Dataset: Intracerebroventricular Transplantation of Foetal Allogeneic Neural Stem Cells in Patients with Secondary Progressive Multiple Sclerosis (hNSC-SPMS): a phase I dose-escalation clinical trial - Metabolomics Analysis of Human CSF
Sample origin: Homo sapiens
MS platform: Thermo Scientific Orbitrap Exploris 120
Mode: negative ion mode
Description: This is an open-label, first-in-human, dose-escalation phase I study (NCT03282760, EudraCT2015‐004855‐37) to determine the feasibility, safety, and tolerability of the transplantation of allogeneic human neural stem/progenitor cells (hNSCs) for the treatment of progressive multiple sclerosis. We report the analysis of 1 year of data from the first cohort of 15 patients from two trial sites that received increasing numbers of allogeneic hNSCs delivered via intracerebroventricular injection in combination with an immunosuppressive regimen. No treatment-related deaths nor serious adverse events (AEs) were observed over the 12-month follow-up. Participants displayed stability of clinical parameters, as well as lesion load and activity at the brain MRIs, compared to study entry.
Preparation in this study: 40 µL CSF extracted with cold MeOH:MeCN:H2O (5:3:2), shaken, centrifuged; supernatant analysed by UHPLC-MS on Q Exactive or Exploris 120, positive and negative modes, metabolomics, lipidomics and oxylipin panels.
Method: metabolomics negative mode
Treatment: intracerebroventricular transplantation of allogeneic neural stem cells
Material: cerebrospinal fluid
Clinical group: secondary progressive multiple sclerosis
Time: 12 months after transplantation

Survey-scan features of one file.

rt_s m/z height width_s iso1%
50 734.7347 7.3e4 2 -
50 131.0826 7.1e4 2 -
50 350.9275 7.0e4 1 -
50 476.8992 6.9e4 1 -
50 288.9320 6.7e4 2 -
50 131.0350 6.4e4 23 -
50 898.7412 6.3e4 1 -
50 310.9350 1.2e6 3 -
50 100.9856 6.8e5 12 -
50 190.9550 5.2e5 3 -
50 220.9446 4.0e5 4 -
50 612.7964 3.0e5 2 -
50 256.9268 2.1e5 3 -
50 392.8806 1.9e5 3 -
50 344.9323 1.7e5 3 -
50 628.7707 1.1e5 2 -
50 426.9354 1.1e5 2 -
50 362.8911 1.1e5 2 -
50 312.9142 9.1e4 2 -
50 450.8967 8.8e4 2 -
50 710.7743 8.0e4 1 -
50 85.0294 7.2e4 2 -
50 76.9590 6.7e4 7 -
50 118.9518 6.3e4 3 -
50 290.9242 6.3e4 2 -
50 228.9318 1.0e6 3 -
50 188.9393 4.0e5 4 -
50 334.8962 3.9e5 3 -
50 286.9164 3.3e5 3 -
50 262.9293 2.6e5 4 -
50 180.9262 2.6e5 5 -
50 326.9089 2.5e5 3 -
50 244.9058 2.1e5 3 -
50 474.8837 1.6e5 2 -
50 206.9499 1.4e5 3 -
50 416.8419 8.7e4 3 -
50 516.8684 8.1e4 2 -
50 145.0619 8.1e4 7 -
50 347.8856 6.2e4 2 -
51 162.9601 1.2e6 3 -
51 122.9676 2.8e5 4 -
51 294.9036 2.3e5 3 -
51 178.9340 1.5e5 4 -
51 92.9280 1.4e5 12 -
51 182.9232 9.5e4 4 -
51 350.8700 9.0e4 3 -
51 264.9263 8.4e4 4 -
51 176.9837 7.6e4 5 -
51 180.9521 7.5e4 5 -
51 220.9187 7.3e4 3 -
51 304.9399 2.0e5 4 -
51 328.9012 1.8e5 3 -
51 140.9782 1.4e5 4 -
51 205.9740 1.3e5 3 -
51 224.9338 1.3e5 5 -
51 166.9574 7.4e4 3 -
51 222.9368 4.0e5 4 -
51 286.8905 1.1e5 3 -
51 184.9680 8.2e4 4 -
51 74.9619 1.9e5 8 -
51 246.8979 1.0e5 4 -
52 290.9450 7.8e4 5 -
52 156.9650 9.7e4 6 -
52 148.0438 7.0e4 2 -
53 151.0262 5.6e5 1 -
53 135.0313 1.8e5 1 -
53 262.0697 1.7e5 1 -
53 191.0197 1.5e5 10 -
53 202.0486 1.3e5 1 -
53 284.0517 6.9e4 1 -
54 243.0622 4.2e5 1 -
54 161.0456 2.5e5 25 -
54 279.0390 1.5e5 1 -
54 131.0714 1.3e5 2 -
54 212.0904 2.7e5 2 9
54 115.0401 1.9e5 5 -
54 170.0799 1.3e5 2 -
54 188.0460 7.0e4 2 -
54 252.0829 6.3e4 2 -
54 241.0121 6.5e4 2 -
55 136.8917 2.4e5 15 -
55 96.9697 1.6e5 32 -
55 135.8948 8.3e4 16 -
56 134.8947 7.9e5 16 -
56 194.9059 5.7e5 11 -
56 195.9059 9.5e4 11 -
57 193.9631 9.5e4 24 -
57 126.9647 4.5e5 4 -
57 91.0221 1.5e5 28 -
60 98.0248 1.7e5 16 -
60 114.9341 8.0e4 16 -
61 126.9647 4.1e5 1 -
61 117.9287 1.9e5 18 -
61 192.9652 6.2e4 20 -
62 126.9647 4.3e5 4 -
62 267.0735 8.4e4 2 -
63 172.9942 7.7e4 5 -
64 129.0558 2.9e5 10 -
65 172.9942 7.3e4 2 -
65 194.9059 1.6e5 18 -
66 98.0248 1.7e5 5 6
66 109.0408 7.0e4 29 -
66 94.9251 9.0e4 28 -
67 92.9280 1.4e5 10 -
67 126.9647 4.4e5 2 -
67 92.9282 1.2e5 2 -
68 172.9942 9.2e4 2 -
68 120.0316 2.1e5 16 -
69 83.0251 4.6e5 54 4
70 68.0142 1.5e5 21 -
70 96.9601 2.0e5 22 -
71 94.9806 1.2e5 26 -
71 114.9341 1.0e5 6 -
72 170.8333 7.6e4 33 -
72 164.0718 7.0e5 14 11
74 172.9942 2.4e5 4 -
74 241.0181 6.7e4 21 -
74 155.0018 1.1e5 25 -
75 126.9647 4.7e5 10 -
75 98.0248 1.9e5 6 -
75 120.0316 2.1e5 1 -
75 116.9725 1.4e5 7 -
75 86.0248 1.0e5 27 -
75 68.0142 1.6e5 33 -
75 117.0044 7.2e4 25 -
75 72.0091 6.1e4 56 -
76 203.0295 1.7e5 38 -
76 343.0372 1.6e5 21 -
77 172.9942 2.7e5 3 -
77 188.0132 1.2e5 38 -
77 93.0207 1.1e5 1 -
77 163.8404 9.6e4 18 -
77 203.0231 1.1e6 37 -
77 159.0150 4.7e5 31 -
77 113.0357 6.4e4 56 -
77 172.9942 2.8e5 2 -
77 301.0267 2.0e5 20 24
77 165.8374 9.0e4 19 -
77 334.9770 8.6e4 18 -
78 115.0514 1.0e5 63 -
78 238.9898 6.1e4 25 -
78 189.0074 3.3e5 38 -
78 176.9811 1.1e5 32 -
78 97.0408 9.7e4 55 -
78 98.0248 2.0e5 4 7
78 116.0354 6.6e4 48 -
79 74.0248 2.7e5 75 -
79 120.0316 2.3e5 4 -
79 93.0207 1.3e5 14 -
79 161.0126 7.0e4 29 -
79 117.9287 2.3e5 14 -
80 202.0264 8.7e5 11 -
80 144.9993 8.8e4 34 -
80 98.0248 1.9e5 17 -
80 160.0158 7.4e4 22 -
80 161.0456 2.0e5 3 -
80 287.0110 1.1e5 19 -
80 172.9942 2.9e5 2 -
81 86.0248 1.0e5 6 -
81 204.0264 7.9e4 36 -
81 236.9923 3.1e5 31 -
81 161.0456 2.1e5 2 -
81 115.0401 1.0e5 24 -
81 120.0316 2.1e5 3 -
82 241.0564 1.2e5 60 -
82 96.9601 1.9e5 20 -
82 222.9767 9.7e4 36 -
82 335.9748 8.4e4 36 -
82 174.9547 1.1e5 24 -
82 329.0216 7.8e4 25 -
84 126.9647 4.4e5 2 -
84 172.9942 3.0e5 14 -
84 120.0316 2.4e5 7 -
84 75.0088 1.9e5 22 -
84 116.9725 1.1e5 5 -
84 161.0456 2.1e5 3 -
85 126.9647 4.3e5 2 -
85 184.0102 7.1e4 35 -
86 161.0456 1.8e5 1 -
86 312.8229 7.4e4 58 -
88 126.9647 4.3e5 2 -
88 117.9287 2.5e5 14 -
89 126.9647 4.6e5 5 -
89 161.0456 2.0e5 3 -
90 120.0316 2.2e5 6 6
90 86.0248 9.3e4 19 -
91 116.9725 1.2e5 8 -
92 94.9806 1.0e5 10 -
93 174.9925 2.1e5 52 -
94 109.0408 6.1e4 15 -
94 126.9647 4.7e5 5 -
94 161.0456 2.2e5 8 -
95 96.9601 1.6e5 3 -
95 116.9725 1.2e5 10 -
96 172.9915 1.2e5 3 -
96 91.0221 1.1e5 14 -
98 91.0221 1.1e5 4 -
98 112.9857 1.4e5 24 -
100 126.9647 4.6e5 4 -
100 98.0248 1.9e5 8 -
